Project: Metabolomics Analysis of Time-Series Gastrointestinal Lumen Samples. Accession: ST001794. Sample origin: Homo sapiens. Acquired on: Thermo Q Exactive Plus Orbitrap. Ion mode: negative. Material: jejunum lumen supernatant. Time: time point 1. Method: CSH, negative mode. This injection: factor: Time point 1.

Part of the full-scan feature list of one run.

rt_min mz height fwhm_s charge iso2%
12.04 441.280 6.8e4 18 - -
12.04 414.997 6.2e4 5 - -
12.04 393.170 5.6e4 5 - -
12.05 135.034 2.6e5 4 - -
12.05 148.112 1.8e5 7 - -
12.05 215.081 7.8e4 2 - -
12.05 140.107 6.9e4 7 - -
12.05 523.000 6.9e4 4 - -
12.05 942.786 6.4e4 10 - -
12.06 795.593 6.0e4 9 - -
12.06 403.305 5.6e4 5 - -
12.06 551.031 1.4e5 5 - -
12.06 265.147 7.5e4 8 - -
12.06 423.275 6.0e4 3 - -
12.07 181.008 6.5e4 14 - -
12.08 439.282 2.5e5 10 - -
12.08 137.026 1.9e5 7 - -
12.08 416.953 1.7e5 6 - -
12.08 435.331 1.5e5 4 - -
12.08 508.374 7.8e4 15 - -
12.09 212.927 2.8e5 2 - -
12.09 212.096 2.7e5 16 - -
12.09 211.226 2.7e5 2 - -
12.09 212.048 1.8e5 4 - -
12.09 226.054 1.3e5 8 - -
12.09 347.010 7.4e4 6 - -
12.09 142.022 7.0e4 3 - -
12.10 141.047 2.1e5 5 - -
12.11 411.287 6.3e4 5 - -
12.12 150.000 6.7e4 3 - -
12.12 185.046 5.8e4 4 - -
12.12 705.551 1.9e5 4 - -
12.12 1013.822 1.6e5 10 1 -
12.12 373.046 7.7e4 5 - -
12.12 334.106 6.6e4 8 - -
12.12 201.024 6.4e4 4 - -
12.13 140.985 2.8e5 19 - -
12.14 370.243 2.8e5 13 - -
12.14 1073.843 2.4e5 5 1 -
12.14 927.983 2.3e5 2 - -
12.14 445.353 7.3e4 5 - -
12.14 440.285 6.0e4 5 - -
12.15 126.091 3.6e5 44 - -
12.15 1055.870 2.8e5 7 - -
12.15 522.999 7.7e4 4 - -
12.15 1116.892 3.4e5 13 1 -
12.15 391.425 5.7e4 8 - -
12.16 181.053 1.3e5 6 - -
12.16 284.989 1.2e5 3 - -
12.16 252.946 6.7e4 6 - -
12.16 482.985 6.2e4 6 - -
12.16 239.126 6.0e4 5 - -
12.17 1056.871 2.0e5 6 - -
12.17 215.081 1.3e5 7 - -
12.18 357.283 1.6e5 5 - -
12.18 312.171 1.3e5 5 - -
12.18 213.089 1.7e5 4 - -
12.18 265.147 1.3e5 3 - -
12.18 370.258 1.1e5 6 - -
12.18 425.337 7.0e4 8 - -
12.18 136.015 6.2e4 5 - -
12.18 393.170 5.9e4 5 - -
12.19 1115.890 4.2e5 13 - -
12.19 394.262 1.6e5 4 - -
12.19 1057.873 1.5e5 6 - -
12.19 444.983 1.5e5 4 - -
12.19 211.094 1.4e5 3 - -
12.19 970.029 1.3e5 5 - -
12.19 417.304 1.2e5 11 - -
12.19 157.014 9.0e4 4 - -
12.19 309.171 5.8e4 4 - -
12.19 1091.843 5.6e4 4 - -
12.20 141.047 1.8e5 5 - -
12.20 198.974 1.8e5 4 - -
12.20 269.248 6.5e4 3 - -
12.20 214.013 6.2e4 7 - -
12.20 334.106 5.6e4 6 - -
12.20 320.970 5.5e4 3 - -
12.21 212.927 3.0e5 4 - -
12.21 239.089 7.9e4 5 - -
12.22 389.290 1.5e5 6 - -
12.22 137.034 6.6e4 6 - -
12.22 324.921 1.3e5 7 - -
12.22 198.047 6.9e4 15 - -
12.23 350.962 6.0e4 7 - -
12.25 196.024 1.7e5 23 - -
12.25 352.212 1.5e5 7 - -
12.25 137.023 6.2e4 3 - -
12.27 290.175 1.6e5 6 - -
12.28 140.985 2.1e5 7 - -
12.28 144.110 1.6e5 9 - -
12.28 171.019 5.9e4 14 - -
12.29 297.152 2.8e5 36 - -
12.29 439.282 2.7e5 7 - -
12.29 225.110 2.5e5 26 - -
12.29 337.235 2.5e5 16 - -
12.29 255.153 1.8e5 5 - -
12.29 357.283 1.8e5 2 - -
12.29 410.293 1.7e5 5 - -
12.29 435.341 1.4e5 3 - -
12.29 236.104 1.3e5 14 - -
12.29 1370.131 1.3e5 3 - -
12.29 820.640 1.1e5 3 - -
12.29 226.144 1.1e5 18 - -
12.29 292.191 7.3e4 12 - -
12.29 1012.076 6.5e4 4 1 -
12.29 363.256 6.4e4 10 - -
12.29 200.128 6.2e4 7 - -
12.29 252.946 6.0e4 11 - -
12.29 406.924 5.8e4 3 - -
12.29 333.262 2.1e5 3 - -
12.29 220.019 1.8e5 7 - -
12.29 160.096 1.5e5 3 - -
12.29 354.264 1.1e5 19 - -
12.29 287.114 7.4e4 15 - -
12.30 135.034 2.6e5 6 - -
12.30 334.106 6.6e4 3 - -
12.31 417.321 1.9e5 18 - -
12.31 268.800 5.9e4 5 - -
12.31 273.181 5.5e4 3 - -
12.32 118.028 2.4e5 10 - -
12.32 371.235 1.1e5 11 - -
12.34 121.028 3.9e5 37 - -
12.34 304.209 1.4e5 3 - -
12.35 1371.133 1.5e5 2 - -
12.35 135.044 1.2e5 3 - -
12.35 409.305 6.6e4 16 - -
12.35 171.138 3.7e5 45 - -
12.35 151.039 1.7e5 10 - -
12.35 204.940 1.2e5 7 - -
12.36 135.034 2.0e5 4 - -
12.36 141.009 1.4e5 4 - -
12.37 174.112 1.5e5 7 - -
12.37 262.975 1.1e5 4 - -
12.37 370.258 6.4e4 12 - -
12.38 141.046 2.0e5 6 - -
12.38 213.014 1.5e5 13 - -
12.39 199.169 2.0e5 22 - -
12.39 143.070 1.6e5 14 - -
12.39 146.964 1.2e5 3 - -
12.39 212.096 2.4e5 6 - -
12.39 324.921 1.3e5 5 - -
12.39 458.940 5.7e4 5 - -
12.40 227.201 2.1e5 29 - -
12.40 352.212 2.0e5 10 - -
12.40 233.154 1.3e5 5 - -
12.41 184.097 1.7e5 9 - -
12.41 138.018 1.5e5 2 - -
12.41 435.330 1.3e5 3 - -
12.41 388.269 1.0e5 6 - -
12.41 240.105 9.9e4 3 - -
12.42 129.091 3.2e5 38 - -
12.42 281.248 3.0e5 24 - -
12.42 356.280 2.7e5 35 - -
12.42 212.099 1.7e5 9 - -
12.42 268.800 1.6e5 2 - -
12.42 283.254 5.9e4 4 - -
12.42 172.096 2.8e5 35 - -
12.42 294.178 2.8e5 26 - -
12.42 425.338 1.4e5 7 - -
12.42 819.637 1.3e5 4 - -
12.42 239.126 1.2e5 6 - -
12.42 423.275 6.5e4 6 - -
12.42 269.211 6.3e4 3 - -
12.42 326.918 5.8e4 6 - -
12.43 274.180 3.3e5 29 - -
12.43 1371.133 1.3e5 3 - -
12.43 265.946 1.2e5 10 - -
12.43 150.000 1.1e5 29 - -
12.43 220.118 6.9e4 5 - -
12.44 240.982 1.2e5 3 - -
12.44 334.106 1.1e5 11 - -
12.45 134.046 3.1e5 37 - -
12.45 212.052 2.5e5 10 - -
12.45 158.125 1.2e5 5 - -
12.45 192.957 1.1e5 7 - -
12.45 619.460 1.1e5 3 - -
12.45 241.216 1.0e5 11 - -
12.45 292.191 6.7e4 13 - -
12.45 118.968 3.2e5 16 - -
12.45 372.274 2.3e5 27 - -
12.45 123.011 2.2e5 26 - -
12.45 328.167 1.5e5 7 - -
12.45 287.197 1.4e5 1 - -
12.45 181.053 1.4e5 6 - -
12.45 348.230 1.2e5 3 - -
12.45 185.117 1.2e5 13 - -
12.45 239.089 9.0e4 21 - -
12.45 354.264 5.8e4 7 - -
12.46 263.949 3.1e5 21 - -
12.47 136.015 1.1e5 3 - -
12.47 242.175 1.1e5 3 - -
12.47 363.256 9.8e4 6 - -
12.48 132.055 1.1e5 3 - -
12.48 204.940 6.1e4 11 - -
12.48 201.024 6.0e4 7 - -
12.48 118.028 2.6e5 17 - -
12.48 143.990 1.8e5 7 - -
12.48 213.136 1.5e5 25 - -
12.48 339.199 1.2e5 4 - -
12.49 151.039 1.6e5 7 - -
12.49 140.107 1.1e5 28 - -
12.50 157.086 3.7e5 36 - -
12.50 211.928 2.8e5 22 - -
12.50 115.075 1.4e5 5 - -
12.50 282.975 1.4e5 6 - -
12.50 241.106 1.2e5 4 - -
12.51 171.101 3.8e5 40 - -
12.51 215.080 9.8e4 5 - -
12.51 262.067 6.3e4 17 - -
12.51 211.226 2.7e5 4 - -
12.51 212.927 2.6e5 8 - -
12.51 304.212 1.2e5 5 - -
12.51 388.269 6.6e4 5 - -
12.52 411.287 2.0e5 9 - -
12.52 375.178 1.4e5 6 - -
12.52 232.169 1.3e5 5 - -
12.52 354.264 1.1e5 7 - -
12.52 322.966 6.7e4 3 - -
12.52 202.938 5.8e4 8 - -
12.52 213.185 5.7e4 5 - -
12.53 365.266 2.5e5 18 - -
12.53 441.280 6.6e4 4 - -
12.53 393.171 6.6e4 6 - -
12.53 340.933 5.7e4 8 - -
12.54 135.034 2.3e5 11 - -
12.54 297.243 1.1e5 33 - -
12.54 332.235 5.6e4 5 - -
12.55 213.021 1.3e5 15 - -
12.55 270.798 5.9e4 3 - -
12.56 119.945 1.7e5 13 - -
12.56 186.038 6.2e4 17 - -
12.56 256.933 6.2e4 4 - -
12.57 212.104 1.3e5 11 - -
12.57 240.160 1.1e5 17 - -
12.57 207.138 1.1e5 16 - -
12.57 187.115 5.8e4 5 - -
12.57 239.126 1.2e5 6 - -
12.57 234.133 1.1e5 5 - -
12.57 777.590 6.3e4 6 - -
12.57 458.941 6.1e4 4 - -
12.58 123.007 6.4e4 29 - -
12.58 409.305 5.7e4 5 - -
12.59 241.019 1.9e5 13 - -
12.59 338.936 1.3e5 3 - -
12.59 287.114 1.3e5 4 - -
12.59 577.413 1.2e5 5 - -
12.59 268.116 1.1e5 24 - -
12.59 215.081 9.5e4 8 - -
12.59 242.175 6.3e4 6 - -
12.59 347.010 6.0e4 4 - -
12.61 410.293 1.7e5 3 - -
12.61 391.273 1.3e5 4 - -
12.61 269.248 6.1e4 7 - -
12.61 136.990 2.2e5 16 - -
12.61 440.284 6.1e4 4 - -
12.61 158.081 5.7e4 9 - -
12.61 508.374 5.6e4 10 - -
12.63 159.101 3.9e5 31 - -
12.63 212.052 2.0e5 4 - -
12.63 547.421 6.3e4 6 - -
12.63 441.280 5.7e4 6 - -
12.64 280.978 3.9e5 27 - -
12.64 129.054 2.1e5 18 - -
12.64 406.923 9.1e4 8 - -
12.64 141.047 2.1e5 6 - -
12.64 198.047 1.6e5 3 - -
12.64 320.970 1.1e5 3 - -
12.64 370.033 6.9e4 13 - -
12.65 145.086 2.8e5 8 - -
12.65 146.023 1.2e5 3 - -
12.65 137.034 1.1e5 4 - -
12.66 203.031 1.1e5 4 - -
12.66 420.939 6.6e4 3 - -
12.66 392.908 5.5e4 3 - -
12.67 252.946 1.3e5 11 - -
12.67 216.933 1.1e5 5 - -
12.67 266.962 2.3e5 7 - -
12.67 183.032 2.3e5 4 - -
12.67 137.026 2.0e5 19 - -
12.67 213.133 1.4e5 14 - -
12.67 305.986 6.6e4 5 - -
12.67 320.934 6.3e4 5 - -
12.68 121.028 3.6e5 8 - -
12.68 173.117 3.2e5 11 - -
12.68 334.950 3.0e5 9 - -
12.68 240.977 2.8e5 5 - -
12.68 158.938 2.7e5 8 - -
12.68 286.035 2.3e5 4 - -
12.68 245.983 1.8e5 3 - -
12.68 240.105 1.6e5 5 - -
12.68 200.858 1.6e5 1 - -
12.68 168.029 1.5e5 2 - -
12.68 402.937 1.5e5 2 - -
12.68 258.079 1.3e5 5 - -
12.69 134.046 4.7e5 3 - -
12.69 269.088 3.4e5 6 - -
12.69 273.978 2.3e5 4 - -
12.69 369.996 2.1e5 3 - -
12.69 215.003 1.9e5 3 - -
12.69 285.999 1.7e5 4 - -
12.69 300.126 1.4e5 2 - -
12.69 175.096 6.3e4 5 - -
12.70 330.963 4.7e5 2 - -
12.70 348.965 4.4e5 6 - -
12.70 142.995 4.3e5 2 - -
12.70 172.957 4.1e5 2 - -
12.70 155.000 3.9e5 4 - -
12.70 430.968 3.4e5 3 - -
12.70 272.095 3.0e5 6 - -
12.70 202.986 2.8e5 2 - -
12.70 154.995 2.4e5 5 - -
12.70 171.026 2.2e5 4 - -
12.70 498.956 2.0e5 1 - -
12.70 284.990 1.8e5 3 - -
12.70 302.088 1.7e5 2 - -
12.70 364.978 1.6e5 3 - -
12.70 350.962 1.4e5 3 - -
12.70 185.041 1.1e5 2 - -
12.70 444.984 4.2e5 2 - -
12.70 321.017 4.0e5 2 - -
12.70 389.005 3.6e5 1 - -
12.70 564.987 3.5e5 2 - -
12.70 512.971 3.1e5 2 - -
12.70 646.991 3.0e5 2 - -
12.70 366.992 2.4e5 2 - -
12.70 226.053 1.4e5 4 - -
12.70 125.042 1.3e5 2 - -
12.71 661.007 4.8e5 2 - -
12.71 675.023 4.1e5 2 - -
12.71 659.010 3.5e5 2 - -
12.71 316.977 2.4e5 2 - -
12.71 304.206 1.4e5 3 - -
12.71 218.005 9.4e4 3 - -
12.72 398.985 4.7e5 2 - -
12.72 574.992 3.8e5 2 - -
12.72 410.986 3.3e5 1 - -
12.72 482.985 2.9e5 3 - -
12.72 560.977 2.8e5 2 - -
12.72 478.974 1.4e5 3 - -
12.72 347.010 1.4e5 2 - -
12.72 116.919 1.1e5 7 - -
12.72 181.008 2.5e5 2 - -
12.72 248.996 2.4e5 2 - -
12.72 215.081 6.8e4 8 - -
12.73 262.020 1.9e5 4 - -
12.74 123.900 2.2e5 2 - -
12.74 212.096 1.9e5 14 - -
12.74 148.112 1.5e5 6 - -
12.75 114.935 3.2e5 5 - -
12.75 116.933 2.0e5 6 - -
12.76 144.026 5.6e4 8 - -
12.76 469.007 5.6e4 4 - -
12.77 143.990 1.7e5 5 - -
12.77 159.985 6.4e4 7 - -
12.77 129.091 5.9e4 4 - -
12.78 243.952 1.3e5 7 - -
12.79 328.983 1.7e5 7 - -
12.79 221.023 5.6e4 6 - -
12.79 213.020 1.3e5 6 - -
12.79 266.011 7.7e4 3 - -
12.81 212.926 2.5e5 3 - -
12.81 198.896 1.8e5 7 - -
12.81 220.991 1.3e5 6 - -
12.82 135.034 2.4e5 9 - -
12.82 254.960 9.8e4 3 - -
12.84 114.935 2.2e5 3 - -
12.84 157.969 1.5e5 12 - -
12.84 314.968 9.8e4 5 - -
12.85 212.048 1.5e5 6 - -
12.87 196.900 2.3e5 10 - -
12.90 139.006 2.3e5 4 - -
12.91 215.067 6.0e4 2 - -
12.92 140.985 1.2e5 8 - -
12.93 141.022 8.1e4 3 - -
12.94 135.034 1.9e5 4 - -
